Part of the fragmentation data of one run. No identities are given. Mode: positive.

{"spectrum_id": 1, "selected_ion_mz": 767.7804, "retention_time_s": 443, "mzs": [767.779,685.439,686.439,764.769,765.030,764.523,750.256,765.273,519.255,750.513,687.454,765.518,554.372,438.284,186.971,750.766,727.998,102.091,254.966,525.353,415.934,751.017,765.100,728.247,513.009,727.483,496.323,612.922,670.456,642.441,753.513,435.276,454.965,753.768,728.997,765.418], "intensities": [100,18,7,7,7,5,4,4,3,3,3,3,3,3,3,2,2,2,2,2,2,2,2,2,2,2,2,2,2,2,2,2,2,2,2,2]}

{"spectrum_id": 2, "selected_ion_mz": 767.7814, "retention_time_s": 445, "mzs": [767.780,685.436,765.021,686.442,764.775,765.517,764.519,750.259,750.511,765.279,525.347,438.278,670.457,519.257,415.933,728.503,268.984,102.091,380.236,687.443,729.014,750.011,435.273,254.965,473.982,554.368,554.870,727.996,371.223,764.715,766.111,583.896,765.763,753.775,728.242,753.520], "intensities": [100,18,8,7,7,6,6,6,4,4,3,3,3,2,2,2,2,2,2,2,2,2,2,2,2,2,2,2,2,2,2,2,2,2,2,2]}

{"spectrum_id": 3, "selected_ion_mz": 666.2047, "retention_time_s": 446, "mzs": [666.206,519.259,186.971,587.553,520.261,268.981,439.191,254.967,266.874,184.864,496.265,552.316,663.444,348.886,551.335,496.331,663.343,495.259,209.922,582.391,64.933,104.956,607.384,583.387,228.964,365.188,214.946,409.256,506.679], "intensities": [100,56,19,19,12,11,8,7,7,7,7,6,6,6,5,5,5,5,4,4,4,4,4,4,4,4,4,4,4]}

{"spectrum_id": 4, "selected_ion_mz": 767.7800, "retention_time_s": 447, "mzs": [767.781,685.436,686.444,764.773,765.018,765.512,519.258,750.263,764.516,765.275,750.510,102.091,583.388,493.325,728.246,687.452,612.421,554.376,670.454,435.277,727.996,750.003,764.865,409.256,104.957,732.496,438.279,380.239,525.349,496.325,584.396,680.464,750.765,695.234,735.506,184.865], "intensities": [100,19,10,9,6,6,5,5,5,4,4,4,4,3,3,3,3,3,3,2,2,2,2,2,2,2,2,2,2,2,2,2,2,2,2,2]}

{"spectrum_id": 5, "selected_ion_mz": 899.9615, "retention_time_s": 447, "mzs": [899.962,880.613,880.950,880.280,881.282,898.372,898.128,881.612,699.486,438.286,856.081,811.318,877.850,853.581,852.582,117.056,863.352,853.330,583.398,852.338,859.604,380.233,853.080,855.089,897.811,729.004,852.831,699.988,409.763,787.546,767.784,778.530,786.542,532.006,811.831,877.336], "intensities": [100,30,18,18,14,12,10,6,4,4,4,3,3,3,3,3,3,3,3,3,3,3,2,2,2,2,2,2,2,2,2,2,2,2,2,2]}

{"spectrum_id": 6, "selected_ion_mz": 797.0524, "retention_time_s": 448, "mzs": [797.051,782.292,793.547,782.541,793.798,793.303,782.041,782.795,794.294,794.050,783.041,750.509,779.286,768.029,794.548,750.254,761.514,767.778,767.529,778.791,768.281,753.763,779.037,750.747,793.047,228.966,779.789,794.145,728.498,781.779,587.551,749.994,782.655,753.531,795.130,781.341], "intensities": [100,71,62,61,48,44,37,27,22,20,18,16,15,12,11,11,10,10,10,9,9,9,8,8,8,7,7,7,6,6,5,5,5,5,5,5]}

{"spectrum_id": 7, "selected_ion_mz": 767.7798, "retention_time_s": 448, "mzs": [767.781,685.438,764.771,686.448,765.020,764.522,765.516,765.281,750.264,728.499,512.676,102.092,435.284,750.009,409.258,519.260,670.452,750.500,641.439,687.447,764.268,175.107,612.411,641.933,727.994,493.655,583.393,728.249,750.759,765.118,706.225,583.894,268.980,554.366,612.920,532.019], "intensities": [100,20,9,8,7,7,5,4,4,4,3,3,3,3,3,2,2,2,2,2,2,2,2,2,2,2,2,2,2,2,2,2,2,2,2,2]}

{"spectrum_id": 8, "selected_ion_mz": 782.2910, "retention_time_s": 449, "mzs": [782.290,767.778,768.030,768.280,767.529,779.033,779.285,779.533,768.530,778.787,778.536,779.772,739.500,779.912,739.259,761.264,743.255,743.006,764.516,780.032,768.787,761.768,583.389,761.020,186.972,454.966,761.525,728.499,739.745,493.323,738.999,641.433,670.441,780.120], "intensities": [100,27,27,15,15,13,11,9,8,7,6,5,5,4,4,3,3,3,3,3,3,3,3,3,2,2,2,2,2,2,2,2,2,2]}

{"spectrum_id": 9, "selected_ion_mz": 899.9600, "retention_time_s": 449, "mzs": [899.960,880.613,880.949,880.276,898.375,881.288,881.616,898.113,852.575,841.067,859.088,852.084,811.805,782.538,117.057,852.847,438.278,409.258,525.848,496.321,583.385,438.778,768.042,811.557,841.332,858.840,228.961,768.286,699.478,856.586,641.427,852.329,884.121,793.797,811.303,815.570], "intensities": [100,27,18,15,13,10,7,4,4,3,3,3,3,3,3,3,3,3,3,3,3,3,3,3,2,2,2,2,2,2,2,2,2,2,2,2]}

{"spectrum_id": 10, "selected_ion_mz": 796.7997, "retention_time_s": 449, "mzs": [796.800,793.546,793.295,782.295,782.538,782.041,793.801,782.789,794.045,793.044,750.255,778.791,767.779,783.039,750.513,768.030,794.531,767.532,794.292,753.523,793.147,779.039,754.023,779.292,776.278,794.789,778.532,753.755,750.765,776.026,781.744,512.670,795.285,775.773,758.023,783.301], "intensities": [100,92,91,73,61,61,58,49,45,38,22,18,17,17,16,16,14,13,13,12,12,11,11,10,10,9,9,9,9,9,8,8,8,7,7,7]}

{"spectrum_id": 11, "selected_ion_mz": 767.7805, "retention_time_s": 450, "mzs": [767.779,685.433,764.769,765.018,686.443,765.272,409.262,728.498,750.262,764.528,765.532,728.246,473.974,687.449,699.476,764.861,584.392,750.007,728.998,554.367,750.504,519.257,99.044,583.388,524.312,641.433,750.759,102.092,438.279,268.980,752.300,612.915,699.965,764.318,493.325,764.207], "intensities": [100,15,8,8,7,6,4,4,4,4,3,3,3,3,2,2,2,2,2,2,2,2,2,2,2,2,2,2,2,2,2,2,2,2,2,2]}

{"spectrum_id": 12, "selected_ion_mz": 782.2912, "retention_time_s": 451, "mzs": [782.291,767.780,768.031,767.529,779.041,779.287,768.280,778.789,779.536,768.532,742.757,778.537,742.501,739.254,768.784,743.006,780.039,779.792,474.303,525.348,758.024,761.765,739.504,761.519,779.709,438.294,351.214,780.523,641.432,739.002,380.238,761.013,764.765,779.919,743.252,750.264], "intensities": [100,27,27,16,13,13,13,12,10,9,5,5,5,5,4,4,4,3,3,3,3,3,3,3,3,3,3,3,3,2,2,2,2,2,2,2]}

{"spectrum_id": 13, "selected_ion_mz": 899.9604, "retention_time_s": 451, "mzs": [899.962,880.615,898.375,880.280,880.947,898.124,881.279,641.434,856.344,851.831,438.281,896.358,240.949,852.576,782.302,863.095,855.338,840.836,855.824,228.964,881.612,438.784,525.349,881.120,859.578,796.807,852.839,786.546,766.553,881.350,612.409,852.337], "intensities": [100,24,22,17,15,10,8,4,4,3,3,3,3,3,3,3,2,2,2,2,2,2,2,2,2,2,2,2,2,2,2,2]}

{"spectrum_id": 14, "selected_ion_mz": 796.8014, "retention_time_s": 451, "mzs": [796.802,793.547,782.543,793.297,782.292,782.794,794.048,793.799,793.046,782.038,794.546,794.300,783.038,750.265,779.283,768.032,778.789,781.529,778.533,793.145,767.782,761.525,779.032,750.511,754.270,794.796,767.536,757.267,783.285,779.535,757.013,750.013,754.009,186.972,761.273,104.954], "intensities": [100,97,79,73,62,51,49,43,33,29,22,19,18,14,14,13,13,12,11,11,10,9,9,8,8,7,7,7,6,6,6,6,6,5,5,5]}

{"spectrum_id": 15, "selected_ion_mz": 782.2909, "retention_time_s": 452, "mzs": [782.290,767.781,768.029,767.530,768.279,779.035,779.282,778.790,768.533,779.533,743.007,739.256,779.782,768.781,778.529,779.721,780.040,761.515,496.324,739.509,742.505,765.023,493.324,764.773,780.526,779.930,780.291,765.509,728.501,761.265,513.000,764.513,554.369,228.965,739.007], "intensities": [100,28,22,16,15,12,9,9,7,7,5,4,4,3,3,3,3,3,3,2,2,2,2,2,2,2,2,2,2,2,2,2,2,2,2]}

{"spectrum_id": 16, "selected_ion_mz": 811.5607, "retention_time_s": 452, "mzs": [768.028,767.780,811.561,767.528,768.283,768.534,808.312,808.558,793.296,793.550,809.050,796.804,808.797,808.059,807.808,797.053,782.292,809.303,796.553,793.045,797.306,768.778,809.549,793.797,772.523,797.548,782.036,782.543,809.796,769.033,794.049,764.765,583.893,797.786,807.552,512.666], "intensities": [100,99,86,55,48,34,30,30,29,26,26,26,24,23,19,19,18,17,15,14,13,12,12,11,11,10,10,10,9,8,6,6,5,5,5,5]}

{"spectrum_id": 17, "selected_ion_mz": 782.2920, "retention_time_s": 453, "mzs": [782.292,767.780,768.030,767.529,768.283,779.038,768.535,779.534,778.788,779.283,739.503,768.783,779.936,779.723,764.516,739.249,779.788,739.004,743.011,778.539,764.771,409.257,473.973,670.455,728.496,583.386,761.530,742.761,761.767,742.505,743.515,228.963,780.048,554.368,765.038,743.264], "intensities": [100,29,22,18,14,11,9,8,8,7,4,4,4,4,4,4,4,3,3,3,3,3,3,3,3,3,2,2,2,2,2,2,2,2,2,2]}

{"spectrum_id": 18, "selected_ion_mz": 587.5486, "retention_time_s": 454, "mzs": [587.548,519.261,184.864,520.262,104.957,186.972,175.009,172.955,308.870,585.456,176.035,585.537,228.963], "intensities": [100,10,5,4,3,2,2,1,1,1,1,1,1]}

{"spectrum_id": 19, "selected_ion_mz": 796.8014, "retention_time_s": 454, "mzs": [796.800,793.548,793.301,782.541,793.802,782.289,782.040,782.792,794.044,793.040,794.294,768.028,783.043,750.513,783.296,750.264,794.535,779.033,779.286,753.764,778.533,793.159,779.536,768.272,794.728,767.777,750.019,778.786,776.024,794.137,781.934,761.019,761.514,754.015,783.534,781.530], "intensities": [100,72,68,62,60,51,34,31,25,18,16,14,11,10,10,10,10,9,9,9,8,8,7,7,7,7,6,6,6,6,6,5,5,5,5,5]}

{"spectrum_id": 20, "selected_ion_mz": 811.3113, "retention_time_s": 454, "mzs": [811.314,768.032,767.782,767.530,768.282,808.055,808.800,807.808,768.533,809.047,808.549,793.296,807.558,796.803,797.057,793.545,809.298,797.302,768.779,808.307,793.041,796.547,809.545,782.292,793.800,797.553,782.542,782.785,809.801,764.520,772.269,769.032,794.039,773.020,808.950,782.036], "intensities": [100,90,83,62,49,36,32,32,32,31,29,20,20,19,19,19,19,18,16,14,14,13,12,11,11,11,9,8,8,8,8,7,6,5,5,5]}

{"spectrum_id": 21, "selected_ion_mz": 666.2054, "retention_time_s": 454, "mzs": [666.207,519.258,186.970,104.956,268.982,587.552,172.955,551.323,184.863,495.262,348.882,254.963,496.266,607.386,228.962,409.258,188.941,380.237,132.958,302.851,336.978,520.259,583.389,663.483,214.944,608.396,588.555,128.919,284.797], "intensities": [100,57,24,24,20,18,15,15,11,11,10,9,9,9,8,8,7,7,7,7,7,6,6,6,6,6,6,6,5]}

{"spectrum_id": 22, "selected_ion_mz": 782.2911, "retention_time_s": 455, "mzs": [782.289,767.781,768.030,767.529,768.280,778.786,779.032,768.536,779.284,739.251,739.503,742.757,779.783,779.538,435.278,778.537,409.261,779.731,525.353,743.005,728.503,467.305,761.267,583.893,739.006,739.757,780.326,742.510,779.932,764.769,750.514,474.304,415.925,728.996,612.408,765.025], "intensities": [100,26,23,16,12,10,10,10,9,6,5,5,4,4,4,3,3,3,3,3,3,3,3,3,3,3,3,2,2,2,2,2,2,2,2,2]}

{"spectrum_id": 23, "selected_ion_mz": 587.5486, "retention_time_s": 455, "mzs": [587.548,519.258,186.970,520.266,104.956,184.865,172.953,176.988,284.803,176.041,521.270,585.540,64.933,254.963], "intensities": [100,10,5,3,3,3,2,2,1,1,1,1,1,1]}

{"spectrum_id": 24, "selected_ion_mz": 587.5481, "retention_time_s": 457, "mzs": [587.548,519.258,186.971,520.256,104.956,254.967,176.038,184.866,266.873,585.534,521.271,437.185,228.960,128.921,272.954,268.981,301.195], "intensities": [100,13,4,3,3,2,2,1,1,1,1,1,1,1,1,1,1]}

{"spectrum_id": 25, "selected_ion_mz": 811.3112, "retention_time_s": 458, "mzs": [811.312,768.031,767.779,767.529,768.283,807.807,808.802,808.064,809.052,808.311,796.804,793.297,808.551,768.531,809.302,797.054,807.553,793.801,793.546,796.549,797.305,793.050,809.549,768.788,794.052,797.800,807.919,769.034,797.552,764.765,809.786,782.535,773.526,782.043,186.969,790.545], "intensities": [100,96,93,67,52,38,35,32,31,30,29,28,27,27,21,20,17,17,17,16,16,16,15,12,10,10,10,9,9,8,7,7,7,7,7,6]}

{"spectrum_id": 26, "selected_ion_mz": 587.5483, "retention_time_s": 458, "mzs": [587.547,519.261,186.971,520.264,104.956,184.864,176.039,172.953,268.980,90.939,252.861,585.541,175.010,132.956,210.027,162.022], "intensities": [100,11,5,5,4,2,2,2,2,1,1,1,1,1,1,1]}

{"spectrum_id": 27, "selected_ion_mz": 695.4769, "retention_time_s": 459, "mzs": [695.474,691.970,692.222,680.708,680.965,692.477,691.726,186.971,104.955,681.212,680.450,583.389,268.981,184.862,681.056,228.964,172.952,692.989,176.038,554.365,254.963,691.464,554.870,240.949,409.265,392.988,692.150,348.886], "intensities": [100,61,31,30,25,23,20,15,15,13,11,10,9,9,8,8,7,7,7,7,6,6,6,6,6,5,5,5]}

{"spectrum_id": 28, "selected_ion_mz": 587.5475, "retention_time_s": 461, "mzs": [587.548,519.261,520.258,186.973,184.863,104.958,228.963,176.039,175.008,172.951,196.972,254.964,585.534,148.894,120.954,64.934], "intensities": [100,15,6,4,3,3,3,3,2,2,2,2,1,1,1,1]}

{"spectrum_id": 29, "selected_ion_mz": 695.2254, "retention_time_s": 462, "mzs": [695.222,691.721,691.968,692.221,680.467,680.964,680.713,186.971,691.468,692.469,692.724,681.223,268.983,172.953,380.230,254.965,104.959,228.964,681.470,377.233,519.258,692.981,467.300,641.430,554.362,496.330,438.274,458.297,611.025], "intensities": [100,39,39,38,22,20,20,18,12,10,9,9,9,8,8,7,7,6,5,5,5,5,4,4,4,4,4,4,4]}

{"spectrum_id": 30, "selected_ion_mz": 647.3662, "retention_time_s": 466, "mzs": [647.366,608.414,104.956,184.863,186.971,266.874,176.042,609.424,585.528,254.963,645.547,268.998,175.013,172.952,214.943,228.966,209.925,645.490,284.796,164.895], "intensities": [100,11,8,6,6,4,4,3,3,2,2,2,2,2,2,2,2,2,2,1]}

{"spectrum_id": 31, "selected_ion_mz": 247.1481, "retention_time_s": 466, "mzs": [124.054,148.057,107.023,165.086,166.982,184.864], "intensities": [100,23,12,9,7,5]}

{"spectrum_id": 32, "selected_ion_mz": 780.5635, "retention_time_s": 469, "mzs": [780.562,767.777,768.026,768.281,767.532,778.782,779.038,768.527,778.535,739.501,739.256,524.318,474.310,761.510,764.764,254.962,743.002,525.339,742.504,757.515,764.519,776.923,512.671,758.021,739.005,438.282,768.773,777.520,554.372,728.501,737.502,493.329], "intensities": [100,34,29,25,23,23,16,10,10,9,7,7,6,6,6,5,5,5,5,5,5,5,5,5,4,4,4,4,4,4,4,4]}

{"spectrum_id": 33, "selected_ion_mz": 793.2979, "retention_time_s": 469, "mzs": [793.296,790.289,790.537,782.543,750.255,782.291,790.038,779.029,782.039,750.008,768.534,750.510,409.259,790.732,641.442,775.533,761.518,790.950,778.780,467.306,776.282,228.962,761.913,750.773,791.042,790.783,612.910,781.335,781.535,776.025,496.329,612.410,769.023,768.282,779.530,409.762], "intensities": [100,37,33,27,19,18,17,17,16,16,14,14,13,13,13,13,13,13,13,12,11,11,10,10,10,10,10,10,10,9,9,9,9,9,9,9]}

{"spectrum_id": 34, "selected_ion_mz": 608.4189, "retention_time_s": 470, "mzs": [608.419,184.864,186.970,228.962,104.957,605.432,172.949,268.984,209.924,132.955,282.266,301.195], "intensities": [100,6,5,4,3,2,2,2,1,1,1,1]}

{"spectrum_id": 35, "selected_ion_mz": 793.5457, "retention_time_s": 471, "mzs": [793.546,782.286,782.536,790.293,790.534,782.038,750.508,790.034,790.788,775.779,782.794,757.518,750.257,583.397,186.970,753.764,791.515,496.322,779.739,791.343,571.049,768.028,781.533,728.496,758.024,641.433,750.758,779.021,757.273,791.136,778.779,781.922,776.032,753.516,751.012], "intensities": [100,43,40,34,32,25,20,20,20,16,16,15,14,10,10,9,9,9,9,8,8,8,8,7,7,7,7,7,7,7,6,6,6,6,6]}

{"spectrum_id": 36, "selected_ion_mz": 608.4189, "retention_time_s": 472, "mzs": [608.420,186.972,104.956,268.980,176.041,228.965,184.866,166.982,175.009,568.978,214.964,605.542], "intensities": [100,6,5,5,4,4,3,2,2,2,2,2]}

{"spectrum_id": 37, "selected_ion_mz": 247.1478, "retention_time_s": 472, "mzs": [124.054,148.057,165.084,166.979,184.862,162.970], "intensities": [100,22,10,7,6,5]}

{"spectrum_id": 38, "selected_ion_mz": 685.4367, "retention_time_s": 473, "mzs": [685.435,519.256,186.972,520.262,608.414,172.954], "intensities": [100,2,1,1,1,1]}

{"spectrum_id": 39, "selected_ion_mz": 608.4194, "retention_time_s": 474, "mzs": [608.417,186.971,104.955,268.979,172.953,605.418,228.964,210.024,184.867,176.040,369.182,209.919], "intensities": [100,11,10,5,3,2,2,2,2,2,2,2]}

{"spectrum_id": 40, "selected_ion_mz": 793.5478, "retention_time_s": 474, "mzs": [793.546,782.035,782.286,790.533,775.777,782.536,790.035,790.280,782.790,750.247,790.782,776.027,779.283,779.033,779.527,554.374,778.781,791.926,186.968,757.515,789.534,750.512,791.029,750.011,751.017,454.955,268.983,525.841,779.775,781.525,496.323,641.432,790.715,742.503,493.323], "intensities": [100,36,29,26,23,20,19,19,17,16,16,13,12,12,11,10,10,10,10,10,9,9,9,9,9,8,8,8,8,8,8,7,7,7,7]}

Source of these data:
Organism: Paenibacillus
Instrument: impact HD
Run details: material: bacterial culture extract; time: 96 h; medium: Nutrient Broth
Project: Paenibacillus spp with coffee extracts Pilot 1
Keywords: Paenibacillus, Coffee
Accession: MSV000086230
